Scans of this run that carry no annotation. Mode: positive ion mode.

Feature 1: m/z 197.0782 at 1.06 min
   mass/charge  INTENSITY [%]
=============================
       92.0184             29
      109.0652             30
      111.0444             28
      123.0444             33
      125.0594             33
      126.9496             29
      134.0891             32
      137.9410             36
      148.0673             35
      154.9797             28
      163.0268             29
      172.9917             55
      173.9857             30
      197.0809            100

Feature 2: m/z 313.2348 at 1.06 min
   mass/charge  INTENSITY [%]
=============================
       91.0522             13
      133.1064             13
      165.1328             11
      183.0968             53
      195.1578             13
      199.0935             14
      203.0911             15
      219.1109             12
      223.0097             12
      228.0103             13
      237.1175             20
      275.1976             12
      277.2197             12
      313.2335            100

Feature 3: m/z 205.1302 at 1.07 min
   mass/charge  INTENSITY [%]
=============================
       85.0662             20
       98.9765             20
      113.0626             22
      127.0745             43
      144.0812             20
      147.0583             20
      149.0228             31
      149.0657             23
      151.0505             21
      187.1003             50
      188.0682             70
      194.0540             24
      195.0578             22
      205.1323            100

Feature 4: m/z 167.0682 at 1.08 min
   mass/charge  INTENSITY [%]
=============================
       88.9529             15
      105.9668             15
      110.0077             15
      110.0577             14
      123.0553             14
      124.0861             15
      125.9902             27
      144.9988             14
      148.0478             18
      149.0993             22
      149.9774             16
      155.0767             17
      158.0543             14
      167.0672            100

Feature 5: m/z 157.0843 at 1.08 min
   mass/charge  INTENSITY [%]
=============================
       91.0559             23
       93.0696             37
       95.0117             16
      106.9864             18
      111.0863             21
      112.0838             25
      125.0349             21
      137.0248             19
      138.0577             19
      139.0767             35
      139.1049             18
      141.0851             22
      148.0696             19
      157.0850            100

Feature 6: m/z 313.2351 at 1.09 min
   mass/charge  INTENSITY [%]
=============================
      115.0776             13
      117.0695             13
      152.0538             12
      167.0733             12
      177.0302             13
      180.0959             13
      183.0977             14
      239.9144             12
      253.0568             12
      253.1011             12
      265.1817             13
      290.9842             14
      293.2097             12
      313.2348            100

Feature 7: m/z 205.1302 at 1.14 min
   mass/charge  INTENSITY [%]
=============================
       97.0652             31
      106.0713             30
      137.0249             30
      146.0564             30
      153.0140             35
      163.1106             30
      166.1025             42
      183.0535             38
      183.0939             32
      187.0942             50
      188.0722             70
      189.0873             36
      194.0900             34
      205.1324            100

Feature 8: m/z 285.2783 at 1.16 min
   mass/charge  INTENSITY [%]
=============================
       89.0599             49
      105.0704             52
      126.0418             49
      130.0597             59
      171.1091             53
      179.0783             53
      191.1872             72
      199.0654             63
      200.0849             49
      202.0809             48
      208.9896             48
      221.0782             47
      264.1050             49
      285.2766            100

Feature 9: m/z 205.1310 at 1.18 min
   mass/charge  INTENSITY [%]
=============================
      125.0971             31
      135.0353             28
      146.0571             31
      147.0143             29
      163.0597             28
      169.0879             27
      174.0748             35
      183.0575             28
      188.0679             38
      189.0736             29
      194.0677             27
      202.0638             34
      203.1051             30
      205.1289            100

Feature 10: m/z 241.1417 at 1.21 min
   mass/charge  INTENSITY [%]
=============================
      123.0799             48
      132.0258             41
      157.0013             57
      169.0930             49
      173.0663             45
      178.0181             66
      183.1018             52
      197.1149             42
      201.1870             44
      205.0220             45
      213.0383             44
      214.0387             49
      219.0577             44
      241.1426            100

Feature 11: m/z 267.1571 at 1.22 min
   mass/charge  INTENSITY [%]
=============================
       81.0673             18
       99.0437             10
      109.0610             11
      152.0587             10
      153.0537             21
      186.0838             10
      200.0113             12
      209.1197             10
      223.1292             13
      233.1179             13
      236.1449             11
      249.1470             24
      252.0837             10
      267.1574            100

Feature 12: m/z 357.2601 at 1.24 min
   mass/charge  INTENSITY [%]
=============================
      135.0769             23
      137.0946             24
      153.0877             23
      157.0819             44
      173.0690             23
      183.0984             58
      197.0452             23
      207.0730             25
      221.0308             24
      223.0994             31
      224.1213             29
      239.0838             25
      355.2788             68
      357.2614            100

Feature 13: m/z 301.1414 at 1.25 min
   mass/charge  INTENSITY [%]
=============================
       85.0662             31
      133.0880             24
      137.0607             28
      139.1062             25
      150.0722             36
      169.0526             24
      183.1073             27
      209.1476             24
      247.1275             27
      253.1013             24
      254.0257             26
      281.1384             31
      299.1361             29
      301.1457            100

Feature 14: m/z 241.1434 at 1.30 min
   mass/charge  INTENSITY [%]
=============================
      152.0392             43
      153.0533             46
      171.0792             79
      179.1075             43
      182.0596             45
      183.0973             40
      194.0927             44
      207.1379             61
      209.0470             44
      221.0900             42
      223.1036             51
      223.1344            100
      224.1393             39
      225.1483             41

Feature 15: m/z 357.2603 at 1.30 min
   mass/charge  INTENSITY [%]
=============================
      143.0663             23
      181.0845             30
      183.1000             55
      184.1067             20
      186.0758             27
      195.0300             22
      197.0817             20
      199.1041             31
      202.0893             22
      225.1255             27
      273.1368             21
      278.1107             21
      355.2812             32
      357.2601            100

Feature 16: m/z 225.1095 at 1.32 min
   mass/charge  INTENSITY [%]
=============================
       97.9703             27
       99.0496             26
       99.0793             36
      109.0610             30
      109.1067             28
      142.0669             27
      159.9747             31
      167.0647             28
      183.0963             47
      184.0408             32
      191.1147             31
      207.1369             60
      207.1404             37
      225.1089            100

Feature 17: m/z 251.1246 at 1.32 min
   mass/charge  INTENSITY [%]
=============================
      120.0656             21
      123.0797             22
      130.0823             21
      147.1205             21
      169.0259             21
      188.0880             23
      195.0772             26
      211.1304             40
      212.1079             21
      215.1415             21
      230.1135             21
      233.1088             22
      235.1425             22
      251.1274            100

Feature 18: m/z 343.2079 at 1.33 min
   mass/charge  INTENSITY [%]
=============================
      127.0750             14
      144.0668             14
      157.0811             13
      182.0838             14
      183.0989            100
      192.0898             15
      194.1010             18
      197.1151             13
      213.0587             16
      215.0708             15
      266.1702             16
      283.1563             15
      309.2060             13
      341.2669             20

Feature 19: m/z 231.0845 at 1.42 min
   mass/charge  INTENSITY [%]
=============================
      105.0030             21
      115.0776             20
      116.9899             22
      119.0894             21
      169.0413             23
      173.0872             26
      175.0834             34
      182.9754             19
      186.0485             28
      189.1291             23
      199.0877             19
      213.0759             18
      216.0521             22
      231.0833            100

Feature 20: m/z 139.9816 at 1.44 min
   mass/charge  INTENSITY [%]
=============================
       95.0877             23
       97.0240             20
       97.0641             52
       98.9552             19
       99.0792             19
      109.0381             21
      111.0757             22
      113.0959             69
      121.0263             23
      121.9770             29
      122.0319             20
      123.0796             39
      125.0526             20
      139.9840            100

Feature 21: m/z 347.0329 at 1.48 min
   mass/charge  INTENSITY [%]
=============================
       94.0722             25
      185.0812             73
      188.0825             25
      195.0244             25
      197.0648             26
      205.0477             34
      215.1123             25
      217.9973             25
      232.1294             35
      253.1929             33
      282.1034             27
      295.1295             26
      316.1154             25
      347.0352            100

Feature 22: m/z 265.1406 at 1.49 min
   mass/charge  INTENSITY [%]
=============================
      109.0277             20
      127.1535             20
      139.0528             20
      147.0794             21
      161.0729             20
      167.1057             19
      171.1143             22
      173.1025             20
      205.1506             21
      221.1372             21
      224.0414             20
      226.0212             21
      249.1521             24
      265.1416            100

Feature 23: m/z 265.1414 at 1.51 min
   mass/charge  INTENSITY [%]
=============================
       91.0540             28
      111.0432             31
      136.0793             26
      165.1021             30
      171.0854             32
      173.0900             29
      176.1241             33
      190.9975             26
      193.0914             27
      196.0252             27
      229.0622             27
      244.0648             28
      249.1456             37
      265.1422            100

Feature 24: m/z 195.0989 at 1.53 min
   mass/charge  INTENSITY [%]
=============================
       81.0694             22
       89.0603             21
      109.0693             21
      110.1057             22
      122.0584             20
      133.0842             21
      136.0716             26
      137.0877             20
      139.0851             20
      153.0587             20
      162.0813             26
      167.9730             21
      179.1075             21
      195.1028            100

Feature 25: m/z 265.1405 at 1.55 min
   mass/charge  INTENSITY [%]
=============================
      149.0965             24
      153.0532             22
      170.0847             16
      183.0992             17
      194.0899             20
      200.0904             17
      205.1303             21
      211.0668             16
      214.0762             18
      223.0422             19
      223.0895             17
      241.1107             18
      246.2344             19
      265.1420            100

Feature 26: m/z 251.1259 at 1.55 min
   mass/charge  INTENSITY [%]
=============================
      107.0851             34
      148.9758             27
      171.0895             26
      180.0986             26
      181.0202             26
      183.0119             25
      206.1909             25
      209.0774             28
      225.0270             26
      229.0380             30
      232.9418             26
      239.0622             32
      248.0471             27
      251.1233            100

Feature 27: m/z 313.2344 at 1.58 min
   mass/charge  INTENSITY [%]
=============================
      110.0682             18
      139.0524             19
      140.1234             25
      155.0669             22
      160.0729             17
      165.0919             24
      179.0650             17
      181.0891             27
      183.0643             17
      183.0988             34
      206.9911             17
      228.9750             17
      235.1044             21
      313.2378            100

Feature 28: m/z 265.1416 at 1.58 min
   mass/charge  INTENSITY [%]
=============================
       93.0723             31
      120.0896             24
      157.0139             24
      182.9782             28
      191.0195             24
      201.0901             26
      217.0792             27
      219.0668             25
      221.1521             24
      223.0513             25
      228.0854             27
      241.1140             25
      247.1338             27
      265.1422            100

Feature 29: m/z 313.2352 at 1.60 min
   mass/charge  INTENSITY [%]
=============================
      125.1039             16
      140.0552             17
      156.1035             15
      171.1030             13
      181.0792             19
      183.1014             33
      197.1543             13
      251.0434             13
      254.9709             13
      257.1474             14
      269.1268             14
      295.1843             19
      311.2180             18
      313.2359            100

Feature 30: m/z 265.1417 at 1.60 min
   mass/charge  INTENSITY [%]
=============================
      120.0657             24
      120.0853             23
      163.0040             25
      180.0934             26
      181.0605             26
      188.0908             24
      191.0416             29
      204.1095             23
      209.1218             27
      237.1115             23
      241.0658             31
      249.1162             23
      249.1540             24
      265.1428            100

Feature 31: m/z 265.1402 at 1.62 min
   mass/charge  INTENSITY [%]
=============================
      121.0326             21
      127.0415             18
      135.0793             18
      139.0734             18
      152.0368             18
      185.0683             20
      193.0886             18
      197.0286             17
      204.9681             17
      224.0530             17
      241.1387             17
      243.0565             19
      249.1506             18
      265.1406            100

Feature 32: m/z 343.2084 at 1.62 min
   mass/charge  INTENSITY [%]
=============================
      113.0415             13
      157.0821             18
      178.9586             12
      181.0819             17
      183.0616             14
      183.1000            100
      184.1065             26
      211.1009             12
      241.0924             12
      242.1121             15
      246.1191             15
      247.2088             14
      282.0902             13
      308.0519             13

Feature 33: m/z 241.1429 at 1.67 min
   mass/charge  INTENSITY [%]
=============================
       97.0633             48
       99.0412             49
      109.1005             48
      119.0816             45
      123.0819             45
      139.0735             64
      149.1004             47
      158.1069             48
      181.0939             59
      183.0982             87
      207.1386             56
      223.1363             64
      224.1750             48
      241.1393            100

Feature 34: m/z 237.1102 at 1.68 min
   mass/charge  INTENSITY [%]
=============================
      113.0607             32
      122.1024             28
      123.0466             29
      137.0551             31
      139.0430             31
      151.0749             31
      157.0911             42
      168.0555             43
      180.0931             29
      183.1047             31
      204.0754             31
      207.0169             32
      211.0380             38
      237.1108            100

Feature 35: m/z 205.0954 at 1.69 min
   mass/charge  INTENSITY [%]
=============================
      109.0650             26
      122.0451             23
      143.0186             32
      145.9387             23
      153.0285             24
      161.0804             22
      169.0886             49
      172.1077             25
      175.0860             31
      178.1243             25
      183.0614             53
      187.0907             22
      188.0698            100
      189.0755             35

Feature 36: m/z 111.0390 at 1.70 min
   mass/charge  INTENSITY [%]
=============================
       87.0037             82
       88.0253             55
       91.0350             13
       95.0504             43
       99.0128            100

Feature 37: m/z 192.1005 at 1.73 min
   mass/charge  INTENSITY [%]
=============================
      119.0503             34
      121.0324             34
      121.1002             29
      123.0706             29
      133.0832             28
      137.0968             27
      147.0816             25
      149.9574             53
      150.0622             30
      163.0798             37
      167.9739             54
      169.9756             36
      179.0514             36
      192.0995            100

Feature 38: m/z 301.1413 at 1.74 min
   mass/charge  INTENSITY [%]
=============================
      121.1069             44
      141.0898             41
      142.0383             43
      143.0709             37
      143.1093             56
      168.0682             44
      188.0960             43
      197.1289             46
      213.1165             47
      239.1082             43
      241.0211             37
      241.1044             39
      273.1300             46
      301.1372            100

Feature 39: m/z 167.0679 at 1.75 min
   mass/charge  INTENSITY [%]
=============================
       84.9581             38
       91.0521             38
      121.0653             35
      123.0773             42
      124.0497             43
      125.0626             64
      145.0060             38
      145.9723             49
      149.0218             34
      149.0536             67
      150.9941             38
      155.1014             42
      165.0636             46
      167.0682            100

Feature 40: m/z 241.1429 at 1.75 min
   mass/charge  INTENSITY [%]
=============================
       91.0521             74
      100.0473             54
      113.0625            100
      115.9643             52
      121.1003             44
      141.0922             56
      147.0793             52
      160.9770             54
      183.1001             69
      186.9363             49
      207.1407             50
      215.0596             50
      223.1312             44
      241.1404             80

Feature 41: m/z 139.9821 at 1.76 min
   mass/charge  INTENSITY [%]
=============================
       80.9475             50
       93.0702             84
       99.0396             41
      113.0955             68
      113.9627             43
      115.9748             47
      117.9509             42
      118.0567             48
      121.0281             71
      121.9690             42
      123.0790             51
      127.0525             44
      130.0549             58
      139.9833            100

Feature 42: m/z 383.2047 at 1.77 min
   mass/charge  INTENSITY [%]
=============================
      168.0527             28
      178.0712             27
      181.0868             38
      183.0962            100
      185.0519             31
      195.0131             23
      205.1045             32
      223.0945             43
      224.0884             26
      225.0717             29
      225.1069             57
      243.0810             24
      332.2069             23
      381.2239             25

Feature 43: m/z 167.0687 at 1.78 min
   mass/charge  INTENSITY [%]
=============================
      117.0393             50
      120.0786             46
      121.9682             65
      123.1082             50
      124.0860             98
      125.1237             55
      125.9867            100
      135.0468             62
      138.0669             76
      140.1044             50
      149.0241             46
      153.0580             55
      161.0627             49
      167.0692             80

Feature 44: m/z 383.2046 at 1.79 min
   mass/charge  INTENSITY [%]
=============================
      183.0978             92
      191.0824             21
      195.0640             21
      210.1059             24
      221.0857             29
      223.0944            100
      224.0961             40
      225.1119             83
      241.0179             27
      253.0851             23
      293.1040             21
      327.0490             22
      330.0869             22
      341.0779             21

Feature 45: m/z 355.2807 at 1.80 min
   mass/charge  INTENSITY [%]
=============================
      151.0747             16
      181.0849             25
      183.1009            100
      195.0544             26
      197.0781             19
      197.1148             15
      209.1560             19
      225.0771             16
      260.0622             17
      265.1233             17
      267.0788             15
      275.1081             18
      353.1916             17
      355.2797             32

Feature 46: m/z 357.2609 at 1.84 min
   mass/charge  INTENSITY [%]
=============================
      166.0428             21
      179.0811             21
      181.0178             19
      183.0992             93
      184.1042             39
      185.0415             20
      200.0710             23
      201.1270             20
      246.0757             19
      255.1044             20
      280.1272             24
      313.1229             19
      355.2802             25
      357.2636            100

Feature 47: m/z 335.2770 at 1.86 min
   mass/charge  INTENSITY [%]
=============================
      137.0553             52
      151.0995             65
      166.0719             58
      173.0745             55
      181.0858             86
      183.0992             76
      195.1332             88
      223.0938            100
      223.1554             77
      224.1544             58
      304.1704             54
      307.0766             58
      333.1977             96
      333.2921             54

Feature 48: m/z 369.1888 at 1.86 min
   mass/charge  INTENSITY [%]
=============================
      110.1069             31
      147.0435             32
      183.0961            100
      184.0975             34
      198.0767             34
      207.0696             43
      209.0791             50
      209.1151             31
      221.1257             38
      224.1187             30
      253.0541             32
      266.1089             29
      327.1685             37
      367.2063             53

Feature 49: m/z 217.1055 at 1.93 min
   mass/charge  INTENSITY [%]
=============================
      117.0545             27
      127.0526             27
      127.0760             26
      153.0262             30
      157.1035             33
      163.0724             33
      171.0635             27
      173.0690             28
      180.0319             25
      181.0898             34
      183.1027             41
      184.1067             25
      188.0770             32
      217.1052            100

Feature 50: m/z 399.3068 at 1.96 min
   mass/charge  INTENSITY [%]
=============================
      141.0663             40
      167.0698             49
      181.0818             42
      184.1067             44
      215.0627             36
      239.0867            100
      239.1288             70
      241.1055             58
      273.1105             39
      297.0830             38
      343.1522             40
      365.0916             36
      378.1987             38
      399.3092             91

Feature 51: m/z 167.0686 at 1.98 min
   mass/charge  INTENSITY [%]
=============================
       95.1067             49
      100.9941             66
      108.0543             76
      121.9683             94
      125.0660             73
      133.0627             75
      143.9641             47
      144.0619             49
      145.0611             53
      149.0277             51
      149.9705             92
      150.0271             46
      150.0624             48
      167.0717            100

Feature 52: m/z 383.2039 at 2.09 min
   mass/charge  INTENSITY [%]
=============================
      173.0113             24
      183.0991            100
      184.1002             33
      196.0223             18
      205.0818             23
      209.0760             30
      210.0714             24
      223.0922             39
      225.1070             41
      252.0521             18
      267.1608             18
      339.1092             24
      344.2171             18
      364.3092             18

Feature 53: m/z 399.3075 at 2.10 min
   mass/charge  INTENSITY [%]
=============================
      154.9801             34
      165.1122             31
      183.0981             64
      184.0769             34
      197.0591             32
      211.0580             31
      219.0813             39
      219.1195             32
      239.1239             67
      241.0999             41
      299.1679             34
      353.1750             37
      377.1784             32
      399.3102            100

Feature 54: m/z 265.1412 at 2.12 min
   mass/charge  INTENSITY [%]
=============================
       85.0644             46
       95.0854             45
       99.0456             45
      107.0852             76
      127.0459             41
      167.0364             45
      172.0739             50
      178.9691             42
      184.0932             43
      195.1049             64
      206.1510             47
      231.1164             43
      249.1582             41
      265.1415            100

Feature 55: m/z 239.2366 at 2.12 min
   mass/charge  INTENSITY [%]
=============================
       84.0826             62
       99.0813             73
      109.1025             52
      121.0991             52
      149.0219             56
      149.0559             51
      154.9802             57
      179.0676            100
      180.0708             59
      205.1275             51
      217.1406             79
      221.1229             54
      223.0868             65
      223.1581             57

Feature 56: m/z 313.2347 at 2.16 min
   mass/charge  INTENSITY [%]
=============================
      109.0672             22
      169.0491             18
      181.0844             25
      183.0987             53
      195.1243             18
      232.1021             20
      235.1011             19
      245.0876             18
      249.1410             18
      267.1537             18
      277.1761             31
      292.0691             21
      311.1510             19
      313.2342            100

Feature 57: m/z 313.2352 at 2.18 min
   mass/charge  INTENSITY [%]
=============================
      111.0821             18
      183.0974             26
      194.1868             18
      197.1596             18
      211.1505             17
      230.0953             16
      238.2545             16
      254.1111             19
      267.0465             18
      271.0248             18
      293.2123             24
      293.3017             21
      311.1931             17
      313.2368            100

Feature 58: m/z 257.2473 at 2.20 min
   mass/charge  INTENSITY [%]
=============================
       95.0833             37
      133.0809             42
      161.0930             36
      162.0760             40
      170.0819             53
      197.1131             37
      201.1942             38
      233.0539             41
      236.1049             38
      238.1377             48
      239.1557             36
      239.1767             36
      241.1105             37
      257.2500            100

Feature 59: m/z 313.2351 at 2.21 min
   mass/charge  INTENSITY [%]
=============================
       91.0539             16
       99.0396             17
      111.0862             24
      163.0519             18
      173.0374             19
      193.0801             21
      201.1378             18
      232.0989             21
      237.0912             16
      260.0654             16
      270.0436             19
      286.0874             17
      295.1259             16
      313.2357            100

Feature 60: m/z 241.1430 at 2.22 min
   mass/charge  INTENSITY [%]
=============================
       98.0587             27
      107.0398             29
      121.1047             32
      123.0817             36
      172.0946             51
      181.0147             26
      183.1008             63
      183.1485             37
      183.1770             28
      207.1367             38
      218.0466             33
      232.1231             26
      239.1297             30
      241.1455            100

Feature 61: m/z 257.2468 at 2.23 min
   mass/charge  INTENSITY [%]
=============================
      135.1198             23
      141.0945             26
      193.0801             21
      209.1183             22
      215.1326             23
      221.0809             40
      223.1401             32
      233.0631             24
      240.0899             24
      240.1489             23
      241.1526             22
      246.1687             21
      254.1490             21
      257.2446            100

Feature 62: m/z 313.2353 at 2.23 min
   mass/charge  INTENSITY [%]
=============================
      141.0945             18
      142.0644             17
      143.0804             18
      165.0920             17
      185.0546             23
      192.0566             19
      193.0608             23
      211.1389             21
      221.0927             18
      239.0836             18
      242.9664             17
      293.1620             18
      297.1445             17
      313.2357            100

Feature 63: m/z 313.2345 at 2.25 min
   mass/charge  INTENSITY [%]
=============================
       97.1024             16
      123.0465             20
      149.0603             28
      174.0590             17
      183.1152             16
      192.0511             21
      214.0812             21
      236.1264             25
      271.2638             16
      295.1295             19
      297.0486             16
      297.1377             16
      311.2211             17
      313.2378            100

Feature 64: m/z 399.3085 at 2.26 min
   mass/charge  INTENSITY [%]
=============================
      191.0936             42
      199.0708             46
      211.0580             34
      223.0935             33
      225.1091             36
      239.0903             94
      239.1267             51
      241.1022             32
      241.1402             55
      244.1299             37
      267.0790             37
      278.0708             33
      383.1869             34
      399.3082            100

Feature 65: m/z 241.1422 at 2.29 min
   mass/charge  INTENSITY [%]
=============================
       85.1028             38
       99.0427             58
      151.0210             41
      156.1381             37
      181.0830             61
      183.0984             47
      201.1802             38
      205.1227             48
      210.0311             40
      219.0754             51
      223.1342             72
      229.0470             37
      234.0993             41
      241.1393            100

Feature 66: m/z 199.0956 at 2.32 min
   mass/charge  INTENSITY [%]
=============================
       93.0703             49
      111.0800             30
      113.0568             24
      139.0757             25
      150.0600             30
      153.0877             45
      158.0044             27
      158.0743             28
      167.0698             28
      180.9988             25
      181.0865             62
      182.1112             28
      183.1026             32
      199.0933            100

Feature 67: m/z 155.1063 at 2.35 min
   mass/charge  INTENSITY [%]
=============================
       94.0838             17
       95.0660             23
       95.0866             34
       99.0536             28
      111.0486             25
      111.0842             18
      119.0873             21
      127.0369             18
      127.0795             20
      129.0910             19
      134.0368             16
      136.0770             22
      144.0357             18
      155.1084            100

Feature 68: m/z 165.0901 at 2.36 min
   mass/charge  INTENSITY [%]
=============================
       86.0555             20
       95.0272             23
       95.0866             19
      111.9975             22
      117.0954             18
      121.0982             18
      123.0798             23
      123.1171             18
      124.0855             20
      131.0841             19
      143.0377             19
      146.0397             17
      149.0245             18
      165.0884            100

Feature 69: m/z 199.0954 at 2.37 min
   mass/charge  INTENSITY [%]
=============================
       95.0499             74
      121.0608             59
      135.0848             33
      139.0810             40
      141.0536             38
      148.0405             31
      153.0900             32
      155.0698             52
      181.0849             53
      183.1004             31
      183.1529             36
      185.0438             37
      187.0783             33
      199.0943            100

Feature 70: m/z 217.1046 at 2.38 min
   mass/charge  INTENSITY [%]
=============================
       82.0655             32
       99.0444             32
      108.0852             34
      111.0769             32
      113.0350             33
      137.0434             32
      141.0888             66
      147.0818             34
      155.1063             48
      157.0900             31
      181.0887             57
      183.1001             75
      201.1190             38
      217.1066            100

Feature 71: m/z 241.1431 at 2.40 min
   mass/charge  INTENSITY [%]
=============================
       89.0560             63
       99.0438             67
      137.0270             59
      149.0961             44
      153.0934             46
      181.0434             44
      183.1044             43
      185.0681             41
      189.0625             38
      199.1465             38
      205.1218             40
      207.1350            100
      210.0339             38
      223.1058             45

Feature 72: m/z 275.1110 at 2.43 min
   mass/charge  INTENSITY [%]
=============================
       97.0691             13
      111.0653             14
      115.0413             13
      151.0748             13
      152.0833             13
      153.0508             15
      194.0863             13
      197.1150             14
      214.0929             17
      218.1231             18
      239.1422             14
      257.0415             14
      259.1161             14
      275.1103            100

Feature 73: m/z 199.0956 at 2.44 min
   mass/charge  INTENSITY [%]
=============================
       95.0517             40
      111.0800             24
      113.0625             27
      135.0827             33
      139.0721             27
      140.0466             62
      155.0703             68
      164.0691             24
      165.0944             26
      181.0532             31
      181.0848             62
      181.1245             24
      182.0890             25
      199.0945            100

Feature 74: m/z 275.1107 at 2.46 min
   mass/charge  INTENSITY [%]
=============================
      148.1179             13
      153.0555             12
      171.1086             12
      182.0701             12
      192.0703             14
      206.1393             12
      210.1519             12
      220.1447             12
      226.1137             14
      235.0979             13
      240.1175             14
      241.1463             14
      257.2038             11
      275.1103            100

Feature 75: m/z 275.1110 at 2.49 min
   mass/charge  INTENSITY [%]
=============================
       81.0817              7
      123.0861              7
      151.0771              6
      153.0523              6
      155.0320              6
      161.0630              6
      165.1249              6
      181.0538              6
      212.1685              7
      217.1056              8
      239.0990              6
      259.1139             10
      273.1202              9
      275.1113            100

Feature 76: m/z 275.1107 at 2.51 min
   mass/charge  INTENSITY [%]
=============================
       86.0998              5
       93.0703              4
      125.0949              4
      131.0727              5
      211.0870              8
      214.1220              5
      217.0556              5
      217.1016              6
      228.1709              5
      235.0951              6
      238.1593              5
      239.0943              5
      240.1270              5
      275.1107            100

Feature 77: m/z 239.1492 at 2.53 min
   mass/charge  INTENSITY [%]
=============================
       85.1013             15
       89.0582             31
       99.0456             15
      103.0746             15
      121.0640             15
      133.0842             34
      144.9661             16
      153.0975             17
      177.1116             28
      183.0587             17
      185.1033             17
      221.1197             29
      223.1003             22
      239.1468            100

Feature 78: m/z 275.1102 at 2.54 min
   mass/charge  INTENSITY [%]
=============================
       85.0387             17
      109.0665             21
      114.0540             25
      125.0949             19
      137.0550             18
      187.0260             19
      194.0812             20
      198.1518             19
      203.1022             17
      228.0612             18
      252.1152             18
      257.0631             18
      273.2155             19
      275.1104            100

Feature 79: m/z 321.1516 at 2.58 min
   mass/charge  INTENSITY [%]
=============================
      107.0892             12
      136.0908             16
      157.0860             13
      171.0843             15
      193.1222             13
      194.0926             13
      197.0759             14
      199.0400             12
      205.0932             12
      233.0989             13
      301.1953             12
      303.1416             85
      304.1444             31
      321.1513            100

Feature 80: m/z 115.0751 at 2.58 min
   mass/charge  INTENSITY [%]
=============================
       88.0757             19
       97.0628             33
       98.0667             28
      115.0738            100

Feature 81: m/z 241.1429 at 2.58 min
   mass/charge  INTENSITY [%]
=============================
       99.0468             91
      105.0728             68
      109.0672             65
      115.0754             59
      125.0971             59
      147.0761             85
      165.0918             89
      178.1057             60
      181.0924             65
      191.0276             57
      195.1289             59
      223.1337             74
      225.1523             58
      241.1406            100

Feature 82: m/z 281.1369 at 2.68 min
   mass/charge  INTENSITY [%]
=============================
      106.0712             23
      107.0501             23
      120.0807             25
      133.0867             36
      134.0897             23
      137.0619             25
      172.0856             22
      175.0438             24
      177.1115             46
      216.0666             24
      218.0701             25
      263.0824             23
      275.0785             22
      281.1393            100

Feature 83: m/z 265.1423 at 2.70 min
   mass/charge  INTENSITY [%]
=============================
      109.0629             33
      109.1024             33
      111.0778             32
      125.0961             40
      133.0511             32
      191.0661             31
      194.1118             38
      195.0825             31
      219.1444             40
      229.0679             45
      246.1405             35
      248.1296             37
      249.1136             66
      265.1404            100

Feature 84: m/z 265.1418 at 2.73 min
   mass/charge  INTENSITY [%]
=============================
      121.1025             25
      130.0494             28
      139.0404             25
      147.0866             26
      165.0968             24
      181.0629             25
      193.0911             28
      199.0455             30
      207.1405             26
      213.0004             25
      247.1326             40
      249.1107             26
      263.1201             29
      265.1401            100

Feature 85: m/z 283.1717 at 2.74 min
   mass/charge  INTENSITY [%]
=============================
       89.0600             80
       97.1043             49
      119.0829             37
      133.0846             80
      139.0400             51
      177.1137            100
      183.0999             49
      201.0392             37
      205.1236             51
      225.1045             48
      239.1496             59
      249.1064             51
      265.1418             92
      267.1505             39

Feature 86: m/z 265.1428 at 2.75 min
   mass/charge  INTENSITY [%]
=============================
       81.0692             19
       97.0632             26
      128.0405             19
      130.0500             25
      145.0682             18
      189.0926             23
      200.0735             19
      201.0730             17
      205.0420             18
      231.1308             20
      247.1354             26
      252.1626             17
      257.1306             17
      265.1391            100

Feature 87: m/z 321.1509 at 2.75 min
   mass/charge  INTENSITY [%]
=============================
      111.0820             39
      128.0630             38
      140.0692             39
      184.0634             42
      191.0853             42
      208.0993             38
      220.0829             40
      243.1214             45
      260.0270             39
      275.1049             42
      280.0235             41
      303.1389             55
      319.1360             76
      321.1535            100

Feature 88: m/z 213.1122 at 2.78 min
   mass/charge  INTENSITY [%]
=============================
       83.0448             24
       85.0313             25
       85.0680             25
       95.0853             37
      119.0590             27
      125.0993             28
      125.9836             35
      151.1114             42
      153.0887             63
      167.0714             40
      179.1053             33
      195.1021             36
      195.1357             35
      213.1099            100

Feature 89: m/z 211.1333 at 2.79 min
   mass/charge  INTENSITY [%]
=============================
       95.0465             67
       95.0864             55
      101.0660             46
      109.1045             56
      125.9880             45
      167.0688             47
      169.0903             80
      170.0534             49
      172.0477             55
      193.0856             46
      194.1174             57
      195.0954             70
      199.0707             45
      211.1360            100

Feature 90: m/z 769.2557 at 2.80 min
   mass/charge  INTENSITY [%]
=============================
      123.0430             23
      139.0389             54
      140.0415             14
      167.0747             13
      185.0826             35
      199.0735             17
      207.0700             13
      291.0872            100
      292.0881             29
      317.1237             18
      345.1006             12
      348.1526             13
      409.1372             12
      479.6711             12

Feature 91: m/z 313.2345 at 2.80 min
   mass/charge  INTENSITY [%]
=============================
      103.0372             40
      106.0732             24
      121.0696             24
      127.0771             23
      129.1021             24
      138.8459             23
      153.0801             22
      155.0667             33
      170.0197             23
      197.0283             26
      293.1789             38
      295.1317             29
      297.1533             55
      313.2358            100

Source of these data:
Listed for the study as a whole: Homo sapiens, environmental samples
MS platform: maXis
Preparation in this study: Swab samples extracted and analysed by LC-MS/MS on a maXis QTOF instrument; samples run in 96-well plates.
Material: house floor surface
Dataset: Amazon skin and environmental samples
Repository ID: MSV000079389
